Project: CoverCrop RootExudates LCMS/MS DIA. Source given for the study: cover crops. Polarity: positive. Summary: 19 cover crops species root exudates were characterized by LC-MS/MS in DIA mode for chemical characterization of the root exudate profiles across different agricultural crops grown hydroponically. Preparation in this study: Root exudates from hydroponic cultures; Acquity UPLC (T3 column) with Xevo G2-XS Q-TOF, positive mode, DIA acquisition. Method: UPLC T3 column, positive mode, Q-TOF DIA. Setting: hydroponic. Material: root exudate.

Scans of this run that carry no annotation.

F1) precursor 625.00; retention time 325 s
494.7720 5
494.2697 12
479.1532 10
471.1625 4
451.2773 8
413.1897 8
367.2088 20
363.1418 7
321.1678 4
279.0941 5
265.1073 31
262.1629 7
258.1682 18
257.1653 100
247.2175 4
242.1418 11
238.1593 10
230.1908 8
226.1594 9
207.0658 21
201.0476 4
176.0892 8
175.0869 67
161.0658 8
160.0635 82
149.0237 16
148.0760 10
146.0607 5
133.0875 4
133.0533 6
123.0806 6
119.0859 5
114.0916 11
112.1119 8
105.0689 6
91.0545 7

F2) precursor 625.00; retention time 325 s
494.7720 9
494.2696 24
479.1528 12
471.1638 9
451.2783 8
413.1933 9
367.2085 26
365.1929 6
363.1438 13
266.1113 6
265.1072 36
262.1632 14
258.1688 18
257.1654 100
247.2175 8
242.1911 6
242.1419 10
238.1595 16
230.1908 11
226.1598 13
207.0658 28
176.0905 8
175.0868 65
166.0861 8
161.0662 9
160.0636 79
149.0238 26
148.0762 11
135.0810 6
133.0868 8
128.0627 6
123.0805 8
114.0921 14
112.1124 11
105.0692 6
91.0546 9

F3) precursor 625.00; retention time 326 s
538.2780 11
494.7716 27
494.2697 60
479.1536 24
471.1631 18
416.1324 13
413.1955 13
367.2086 32
365.1949 12
363.1436 26
265.1071 59
262.1626 24
258.1687 18
257.1653 100
247.2178 15
242.1425 11
238.1594 35
230.1906 23
228.1703 12
226.1594 26
207.0658 49
201.0470 12
184.0741 11
175.0868 66
166.0864 20
160.0639 85
149.0235 48
148.0758 18
135.0813 11
133.0883 18
123.0807 18
115.0544 12
114.0918 23
112.1121 18
105.0696 12
91.0545 15

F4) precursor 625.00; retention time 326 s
538.2772 18
495.2728 17
494.7709 41
494.2695 100
479.1535 42
471.1632 41
416.1316 29
413.1951 19
367.2082 39
365.1924 18
363.1431 37
265.1078 87
262.1628 25
257.1648 72
247.2169 29
242.1898 18
240.1746 19
238.1591 59
230.1904 43
228.1701 18
226.1593 39
207.0658 76
184.0736 18
175.0869 46
166.0864 38
160.0648 59
149.0235 81
148.0758 24
133.0870 22
123.0807 31
121.0289 22
115.0549 19
114.0918 39
112.1125 26
105.0699 19
91.0547 24

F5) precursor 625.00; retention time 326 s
494.7715 38
494.2693 90
479.1530 52
471.1636 70
416.1316 53
367.2090 48
365.1924 24
363.1432 35
318.0979 24
279.0943 22
265.1072 96
257.1659 38
247.2169 47
242.1899 23
240.1750 32
238.1597 68
230.1909 59
226.1594 51
223.1367 26
222.1277 25
207.0659 97
201.0479 22
175.0864 24
166.0861 44
165.1382 26
160.0663 30
149.0233 100
148.0756 23
133.0870 22
123.0811 45
121.0287 24
115.0550 24
114.0918 43
112.1120 25
105.0698 23
91.0543 28

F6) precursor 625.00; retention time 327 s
556.2916 19
494.2690 51
479.1532 53
471.1634 65
416.1324 73
375.2355 20
367.2091 52
365.1936 19
363.1432 25
325.1989 20
318.0981 36
265.1080 95
247.2173 48
242.1904 26
240.1758 46
238.1596 63
230.1911 54
229.0486 24
228.1731 22
226.1599 46
223.1359 36
222.1277 34
207.0657 91
189.0554 20
166.0863 31
165.1385 26
149.0236 100
135.0814 19
128.0633 21
123.0808 50
121.0286 23
115.0542 24
114.0923 40
112.1118 20
105.0702 23
91.0547 31

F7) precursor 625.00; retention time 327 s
556.2897 21
494.2704 21
479.1535 56
471.1629 52
417.1357 19
416.1318 100
367.2089 60
363.1437 28
325.1979 20
318.0981 45
292.2273 20
279.0945 20
265.1073 90
247.2173 48
242.1910 25
240.1751 57
238.1596 58
230.1909 45
229.0483 31
228.1712 21
226.1593 44
223.1360 35
222.1270 30
221.1163 20
207.0661 95
189.0552 22
165.1378 22
149.0236 97
128.0625 20
123.0806 54
121.0286 22
115.0543 22
114.0919 39
112.1130 20
105.0702 21
91.0545 30

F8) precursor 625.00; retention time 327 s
556.2902 17
479.1523 42
471.1625 32
417.1354 20
416.1319 100
375.2354 17
367.2083 50
363.1430 27
325.1989 15
318.0977 48
292.2272 24
265.1078 72
247.2167 24
242.1908 20
240.1751 46
238.1591 44
230.1905 27
229.0478 27
228.1684 16
226.1590 32
223.1355 18
222.1271 19
221.1162 16
207.0654 73
201.0475 14
189.0556 18
149.0237 79
135.0811 17
128.0632 14
123.0807 39
121.0290 18
115.0548 17
114.0921 28
112.1122 15
105.0703 16
91.0544 23

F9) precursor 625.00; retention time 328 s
556.2908 14
479.1532 36
471.1629 24
449.2264 14
417.1354 21
416.1319 100
375.2356 14
367.2091 43
363.1433 30
318.0978 48
292.2280 20
279.0935 11
274.2170 10
265.1075 59
252.1745 10
247.2170 10
242.1904 17
240.1757 33
238.1594 41
230.1907 21
229.0477 24
226.1594 24
222.1278 10
221.1153 13
207.0658 61
201.0470 11
189.0546 17
149.0237 70
135.0806 14
123.0812 25
121.0282 11
115.0545 12
114.0921 23
112.1128 12
105.0701 13
91.0543 17

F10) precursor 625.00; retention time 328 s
556.2905 11
479.1527 29
471.1631 19
449.2267 14
417.1357 21
416.1319 100
375.2348 13
367.2089 35
363.1425 30
319.1027 9
318.0979 51
292.2267 11
279.0939 9
265.1079 52
252.1741 8
242.1901 12
240.1750 23
238.1591 35
230.1907 16
229.0484 23
228.1698 11
226.1592 19
221.1155 10
207.0657 53
201.0473 8
189.0553 16
149.0237 67
135.0811 12
128.0618 9
123.0809 15
121.0286 8
115.0545 10
114.0920 19
112.1122 9
105.0707 10
91.0548 13

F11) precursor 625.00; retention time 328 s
564.3625 8
556.2905 6
479.1528 24
471.1624 19
451.2791 6
449.2248 8
417.1352 20
416.1316 100
375.2351 11
367.2089 30
363.1423 30
319.1028 9
318.0978 50
279.0947 6
265.1074 40
252.1743 8
242.1901 9
240.1750 16
238.1591 25
230.1907 13
229.0482 19
228.1718 6
226.1592 16
221.1159 6
207.0656 45
201.0471 6
189.0550 13
149.0236 57
135.0806 10
129.0684 6
123.0806 9
115.0550 7
114.0919 13
112.1120 6
105.0699 7
91.0545 9

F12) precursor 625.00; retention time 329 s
564.3617 9
549.2881 6
479.1526 21
471.1628 20
451.2785 8
417.1357 21
416.1316 100
375.2350 8
367.2091 24
363.1424 23
319.1021 9
318.0975 49
309.1676 5
279.0934 6
265.1076 33
252.1756 6
242.1909 7
240.1749 10
238.1592 17
230.1907 10
229.0479 15
226.1590 12
207.0656 38
201.0470 6
189.0551 12
175.1177 5
149.0235 55
135.0816 7
128.0633 5
123.0806 6
119.0867 5
115.0545 6
114.0919 11
112.1119 5
105.0702 5
91.0548 7

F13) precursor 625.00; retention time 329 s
564.3615 7
549.2864 5
479.1516 19
471.1629 19
451.2773 9
417.1349 20
416.1315 100
376.1396 5
375.2351 7
367.2088 17
363.1421 18
319.1012 8
318.0974 48
279.0941 4
265.1071 26
252.1741 5
242.1899 7
240.1750 7
238.1594 10
230.1902 10
229.0480 12
228.1685 5
226.1591 9
207.0655 33
201.0467 5
189.0552 12
175.1176 4
149.0235 50
135.0812 6
128.0637 4
123.0808 5
115.0543 5
114.0918 10
112.1125 5
105.0700 5
91.0545 7

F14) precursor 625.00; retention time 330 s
564.3605 5
549.2897 4
516.2806 6
480.1574 4
479.1527 22
471.1634 17
451.2776 9
417.1353 20
416.1316 100
375.2355 7
367.2086 15
363.1420 19
319.1013 8
318.0976 48
279.0942 4
265.1075 24
252.1747 5
242.1907 8
240.1756 7
238.1599 8
230.1905 11
229.0484 12
228.1684 5
226.1590 9
207.0656 32
201.0473 4
189.0552 12
149.0236 49
135.0805 5
128.0632 4
123.0815 5
115.0545 5
114.0924 10
112.1127 5
105.0703 5
91.0544 7

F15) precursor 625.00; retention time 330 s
516.7852 7
516.2828 15
480.1571 7
479.1530 34
471.1628 15
451.2776 10
417.1360 19
416.1318 100
375.2350 10
367.2087 17
363.1417 29
349.1989 6
319.1011 8
318.0976 50
311.1790 11
279.0945 8
265.1072 29
242.1904 11
240.1759 9
238.1589 9
230.1907 16
229.1000 7
229.0484 16
228.1703 8
226.1594 12
211.0911 10
207.0657 43
189.0558 13
149.0235 59
135.0807 7
123.0812 7
115.0547 8
114.0920 14
112.1123 7
105.0707 8
91.0546 11

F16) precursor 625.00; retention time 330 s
516.7834 16
516.2818 38
480.1566 14
479.1525 68
471.1630 18
417.1349 18
416.1315 100
375.2362 16
367.2094 26
364.1458 10
363.1419 58
349.1961 10
318.0975 50
311.1796 24
289.2280 13
279.0942 11
265.1070 50
242.1903 19
240.1758 18
238.1592 15
230.1902 27
229.1005 15
229.0483 25
228.1700 13
226.1591 21
211.0899 19
207.0653 64
189.0557 16
149.0235 73
128.0626 10
123.0809 11
115.0542 12
114.0918 23
112.1124 12
105.0700 13
91.0544 15

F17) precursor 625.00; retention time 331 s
516.7849 29
516.2825 66
480.1572 20
479.1525 100
471.1632 15
416.1318 65
375.2344 16
367.2086 28
364.1447 13
363.1421 79
349.1985 13
318.0981 35
311.1793 25
289.2284 16
279.0940 15
265.1073 55
242.1906 25
240.1759 24
238.1601 20
230.1907 30
229.1003 15
229.0483 27
228.1740 13
226.1603 25
211.0909 19
207.0656 71
201.0470 13
189.0555 15
149.0235 78
135.0818 13
123.0806 13
115.0546 15
114.0916 29
112.1124 15
105.0701 16
91.0543 20

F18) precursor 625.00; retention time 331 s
517.2853 12
516.7838 32
516.2822 70
480.1562 20
479.1526 100
471.1628 16
416.1319 42
375.2351 14
367.2086 17
364.1458 12
363.1419 71
318.0974 23
311.1791 11
279.0934 11
277.1415 11
265.1078 51
252.1752 11
247.0592 11
242.1905 22
240.1752 24
238.1606 20
230.1906 26
229.0485 24
226.1593 20
207.0657 63
201.0474 12
189.0561 13
149.0235 64
135.0814 12
133.0865 11
123.0805 11
115.0549 13
114.0920 25
112.1123 13
105.0702 14
91.0546 20

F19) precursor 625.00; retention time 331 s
516.7839 26
516.2820 56
480.1566 20
479.1526 100
471.1628 20
431.2234 16
416.1318 39
375.2356 13
367.2089 14
364.1450 12
363.1418 70
321.2541 11
318.0979 24
279.0947 12
277.1411 12
265.1071 50
252.1757 11
247.0582 11
242.1904 17
240.1758 24
238.1590 14
230.1902 23
229.0483 20
226.1580 14
207.0656 60
201.0469 12
189.0546 12
149.0235 63
133.0881 14
123.0809 11
121.0290 11
115.0543 10
114.0914 22
112.1126 11
105.0700 13
91.0547 18

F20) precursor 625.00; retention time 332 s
516.7834 14
516.2816 30
480.1564 21
479.1530 100
471.1630 25
431.2245 25
417.1358 11
416.1320 53
375.2352 11
367.2096 14
364.1469 12
363.1424 72
351.1803 12
340.1910 11
321.2543 13
318.0981 30
277.1425 12
265.1076 53
252.1756 13
242.1909 18
240.1752 20
238.1615 13
230.1911 23
229.0483 18
226.1602 13
207.0656 60
189.0555 14
149.0236 67
135.0819 11
133.0871 11
123.0808 12
115.0545 13
114.0920 22
112.1127 12
105.0699 12
91.0544 16

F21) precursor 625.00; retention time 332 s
564.3640 11
516.2836 16
480.1566 20
479.1530 100
471.1628 28
431.2256 36
417.1358 14
416.1324 68
375.2359 11
367.2090 24
364.1466 11
363.1427 65
351.1784 11
321.2547 12
318.0979 38
291.2021 13
279.0951 11
277.1413 11
265.1076 58
252.1748 13
247.0593 11
242.1907 19
240.1754 19
230.1907 26
229.0477 16
226.1614 11
207.0656 63
201.0471 11
189.0550 18
149.0237 72
123.0814 14
121.0290 11
115.0553 12
114.0921 21
105.0700 11
91.0545 15

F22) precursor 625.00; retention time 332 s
600.2432 10
564.3615 16
480.1559 18
479.1522 100
471.1623 30
431.2248 44
417.1364 15
416.1315 75
367.2084 42
364.1457 10
363.1416 56
318.0973 39
291.2004 11
279.0944 11
277.1413 15
265.1072 60
252.1742 14
242.1904 21
240.1755 16
230.1905 29
229.0478 16
226.1588 13
207.0656 63
201.0475 11
191.0701 10
189.0554 17
149.0236 76
135.0808 11
128.0630 10
123.0808 17
121.0291 11
115.0542 12
114.0917 24
112.1124 10
105.0703 13
91.0544 16

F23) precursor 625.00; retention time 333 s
600.2446 12
564.3629 30
480.1556 19
479.1527 100
471.1634 31
464.3082 12
431.2248 44
417.1357 12
416.1315 69
368.2120 14
367.2087 76
363.1421 54
318.0971 38
291.1985 13
279.0934 13
277.1425 19
265.1072 63
252.1753 17
242.1904 28
240.1753 17
238.1597 11
230.1908 34
229.0475 19
226.1595 15
207.0657 67
201.0472 12
189.0556 17
149.0237 80
135.0815 14
128.0632 11
123.0814 22
119.0854 11
115.0551 12
114.0918 25
105.0703 15
91.0545 19

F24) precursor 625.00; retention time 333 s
564.3615 31
480.1566 17
479.1526 87
471.1630 25
464.3089 13
431.2249 28
416.1320 54
368.2128 18
367.2088 100
363.1430 43
351.2126 11
318.0977 30
291.1979 13
279.0927 13
277.1413 17
265.1078 56
252.1743 16
242.1907 29
240.1749 15
238.1594 11
230.1908 32
229.0475 17
228.1735 12
226.1595 17
207.0657 60
201.0472 12
189.0560 13
149.0234 66
135.0808 13
128.0626 11
123.0806 24
119.0856 12
114.0918 27
112.1126 11
105.0696 15
91.0546 19

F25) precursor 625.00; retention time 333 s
564.3631 29
480.1559 14
479.1532 78
471.1633 19
464.3087 13
431.2256 15
417.1367 10
416.1315 49
368.2122 18
367.2090 100
363.1432 29
351.2141 12
318.0977 26
291.1966 10
279.0926 10
277.1415 14
265.1075 50
252.1756 16
242.1907 29
240.1754 11
230.1909 26
229.0479 13
228.1727 12
226.1602 16
207.0657 55
201.0480 10
189.0554 11
149.0237 61
135.0813 12
128.0630 10
123.0807 24
119.0856 10
114.0917 22
112.1125 11
105.0696 14
91.0548 16

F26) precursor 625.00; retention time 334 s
564.3634 27
480.1563 20
479.1527 100
471.1646 21
431.2250 13
417.1366 11
416.1317 60
368.2126 18
367.2090 93
363.1429 25
351.2162 12
318.0976 33
279.0935 13
277.1409 14
265.1074 61
252.1746 19
242.1913 33
240.1759 12
230.1908 27
229.0480 14
228.1723 13
226.1598 17
207.0656 62
201.0470 13
189.0558 16
149.0237 74
135.0807 14
128.0630 12
123.0808 31
121.0292 12
119.0856 11
115.0547 13
114.0916 24
112.1123 11
105.0697 18
91.0544 16

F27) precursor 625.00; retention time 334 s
564.3611 23
553.1891 10
480.1566 20
479.1526 100
471.1635 16
431.2249 15
417.1355 11
416.1317 58
367.2086 59
363.1443 23
318.0979 32
279.0927 12
277.1414 14
265.1077 66
252.1753 16
242.1909 28
240.1762 13
230.1906 22
229.0476 13
228.1726 11
226.1598 14
207.0658 64
201.0476 11
189.0548 13
149.0235 69
135.0814 15
128.0618 10
123.0810 28
121.0279 10
119.0858 10
115.0545 13
114.0921 24
112.1125 10
105.0697 13
104.0502 12
91.0542 18

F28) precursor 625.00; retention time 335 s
564.3624 15
553.1890 11
538.2962 15
480.1563 19
479.1531 100
431.2248 14
416.1317 42
367.2081 32
363.1436 19
318.0980 24
279.0931 14
277.1417 13
265.1078 61
252.1750 14
242.1904 21
240.1771 18
230.1909 20
229.0487 13
228.1731 13
207.0656 58
201.0477 12
189.0562 12
175.1171 10
149.0236 62
135.0809 13
129.0690 10
128.0630 10
123.0805 24
121.0291 10
119.0856 11
117.0608 14
115.0542 12
114.0919 23
105.0696 15
104.0500 15
91.0547 18

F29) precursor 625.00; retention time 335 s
564.3642 11
538.7983 11
538.2959 25
482.2717 11
480.1556 21
479.1526 100
431.2245 16
416.1317 25
398.2196 11
367.2076 18
363.1432 18
318.0975 14
279.0934 11
277.1425 11
265.1075 65
252.1741 13
242.1903 22
240.1755 24
238.1595 11
230.1905 16
229.0480 16
228.1720 21
207.0656 61
201.0477 11
189.0572 12
149.0237 62
135.0811 12
128.0622 11
123.0808 21
119.0859 12
117.0586 12
114.0921 26
112.1124 11
105.0694 14
104.0502 18
91.0544 18

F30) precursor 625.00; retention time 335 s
553.1916 10
538.7974 17
538.2952 34
480.1571 22
479.1530 100
431.2247 12
416.1344 11
398.2192 10
367.2087 12
363.1423 15
279.0930 14
265.1077 64
252.1750 11
242.1909 20
240.1756 31
238.1609 10
230.1912 15
229.0483 20
228.1736 23
207.0657 59
201.0488 11
189.0558 10
174.0555 11
149.0236 62
135.0809 10
133.0533 10
128.0633 11
123.0815 16
119.0859 11
117.0586 11
115.0544 11
114.0921 23
112.1129 11
105.0685 15
104.0501 18
91.0548 18

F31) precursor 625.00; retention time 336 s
539.2991 10
538.7964 22
538.2953 50
505.3723 11
480.1570 20
479.1527 100
403.1009 11
363.1428 14
279.0937 10
266.1108 10
265.1076 67
252.1757 13
242.1904 18
240.1750 41
238.1595 11
233.1555 9
230.1907 13
229.0477 23
228.1730 22
226.1593 10
207.0658 65
201.0470 10
189.0558 9
175.1167 9
174.0559 14
149.0234 61
135.0809 9
128.0623 10
123.0811 12
119.0857 11
117.0586 9
115.0544 11
114.0918 21
105.0694 12
104.0501 12
91.0545 16

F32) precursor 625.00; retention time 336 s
593.3126 10
564.3628 10
539.2960 9
538.7966 24
538.2953 53
505.3723 17
480.1564 19
479.1526 100
403.1004 17
363.1424 15
279.0934 10
266.1116 10
265.1080 68
252.1748 12
242.1904 18
241.1784 9
240.1753 52
238.1597 13
230.1910 13
229.0475 27
228.1727 16
226.1592 11
219.0998 9
207.0656 66
201.0475 9
174.0554 11
149.0235 69
133.0880 12
129.0691 8
128.0633 9
123.0811 11
119.0856 10
115.0547 9
114.0919 20
105.0695 12
91.0545 15

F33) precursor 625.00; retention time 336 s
593.3129 8
564.3615 12
538.7971 16
538.2958 35
505.3713 27
480.1559 20
479.1521 100
403.0997 20
363.1409 14
279.0935 9
266.1107 10
265.1071 71
252.1747 10
244.2055 9
242.1901 16
241.1774 12
240.1750 58
238.1591 16
230.1906 12
229.0470 31
228.1736 13
226.1594 10
219.0996 9
207.0654 72
189.0548 9
149.0235 75
128.0623 8
123.0808 10
121.0290 9
119.0859 9
115.0541 8
114.0917 18
112.1121 8
105.0693 10
100.1123 9
91.0549 13

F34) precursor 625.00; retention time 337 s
564.3625 12
538.7973 7
538.2949 17
506.3747 7
505.3723 29
480.1562 19
479.1524 100
403.1002 22
363.1443 14
279.0940 8
266.1113 11
265.1072 71
252.1756 8
244.2069 9
242.1898 13
241.1778 11
240.1753 58
238.1596 16
230.1910 10
229.0476 33
228.1732 9
226.1591 8
210.1296 8
208.0690 8
207.0655 73
201.0467 7
189.0555 8
149.0235 77
135.0816 8
123.0809 8
121.0284 9
114.0920 16
112.1123 8
105.0698 8
100.1123 8
91.0545 11

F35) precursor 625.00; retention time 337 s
564.3615 7
538.2966 7
506.3738 5
505.3716 23
480.1562 21
479.1523 100
403.0996 19
363.1436 12
279.0938 6
276.1024 9
266.1114 10
265.1073 73
252.1754 6
244.2062 8
242.1902 11
241.1781 7
240.1748 42
238.1597 13
230.1909 8
229.0473 31
228.1700 8
226.1597 5
208.0690 7
207.0653 67
189.0552 8
171.0053 6
149.0234 69
142.1592 5
135.0810 6
123.0811 5
121.0286 8
114.0916 12
112.1125 6
105.0704 6
100.1124 6
91.0546 8

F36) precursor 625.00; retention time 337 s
564.3624 5
505.3714 12
480.1564 21
479.1525 100
439.1623 5
419.2608 5
403.1003 16
363.1423 8
279.0933 5
276.1026 12
266.1113 10
265.1074 70
252.1750 5
247.0986 4
244.2058 8
242.1904 10
241.1780 5
240.1752 29
238.1591 9
230.1906 7
229.0480 26
228.1722 6
208.0682 6
207.0655 59
201.0468 5
189.0552 9
171.0058 5
149.0235 59
135.0806 5
123.0811 5
121.0283 7
119.0858 4
115.0549 5
114.0919 10
105.0706 4
91.0542 6

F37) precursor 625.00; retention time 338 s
505.3719 6
480.1562 22
479.1523 100
439.1608 5
419.2610 5
403.1006 12
398.2202 4
363.1421 7
351.2126 4
279.0939 5
276.1021 16
266.1111 10
265.1073 70
252.1753 6
247.0971 4
244.2060 9
242.1898 9
241.1790 4
240.1751 21
238.1588 6
230.1906 7
229.0474 20
226.1585 4
208.0693 6
207.0654 54
201.0478 4
189.0550 8
149.0235 51
123.0808 5
121.0285 6
119.0855 4
115.0545 4
114.0920 10
112.1122 4
105.0700 4
91.0548 6

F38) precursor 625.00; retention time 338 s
564.3623 6
480.1567 21
479.1523 100
439.1612 5
419.2603 6
403.1005 9
365.1932 4
363.1419 5
351.2130 5
279.0935 5
277.1052 5
276.1024 24
266.1102 9
265.1074 69
258.0921 5
252.1753 5
244.2062 11
242.1907 10
240.1753 19
238.1591 6
230.1915 9
229.0476 17
226.1602 5
208.0688 6
207.0655 52
201.0471 5
189.0555 9
149.0236 47
135.0816 4
123.0807 5
121.0288 6
119.0861 4
114.0917 10
112.1123 5
105.0699 5
91.0543 6

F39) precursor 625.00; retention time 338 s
564.3614 11
480.1558 21
479.1519 100
439.1602 6
419.2613 7
403.0997 9
351.2138 4
279.0937 6
277.1061 6
276.1023 30
266.1112 10
265.1071 71
258.0914 6
252.1752 7
244.2059 14
242.1903 13
240.1747 20
230.1905 10
229.0474 13
228.1671 5
226.1591 6
208.0683 5
207.0652 50
201.0475 6
189.0558 8
149.0235 44
135.0802 4
129.0672 4
123.0803 6
121.0290 5
119.0855 5
115.0544 5
114.0918 13
112.1129 6
105.0702 6
91.0546 7

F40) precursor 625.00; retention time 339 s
564.3613 13
480.1560 20
479.1523 100
439.1615 5
419.2602 7
403.1007 8
365.1930 5
279.0941 6
276.1025 25
266.1108 10
265.1075 71
252.1758 8
244.2058 15
242.1902 12
240.1750 22
238.1589 4
230.1914 10
229.0471 12
226.1594 6
210.1276 5
208.0687 6
207.0657 50
201.0476 7
189.0554 8
149.0235 43
135.0816 5
128.0629 5
123.0811 6
121.0289 5
119.0860 5
115.0550 5
114.0923 13
112.1124 6
105.0704 6
91.0549 8
84.9599 4
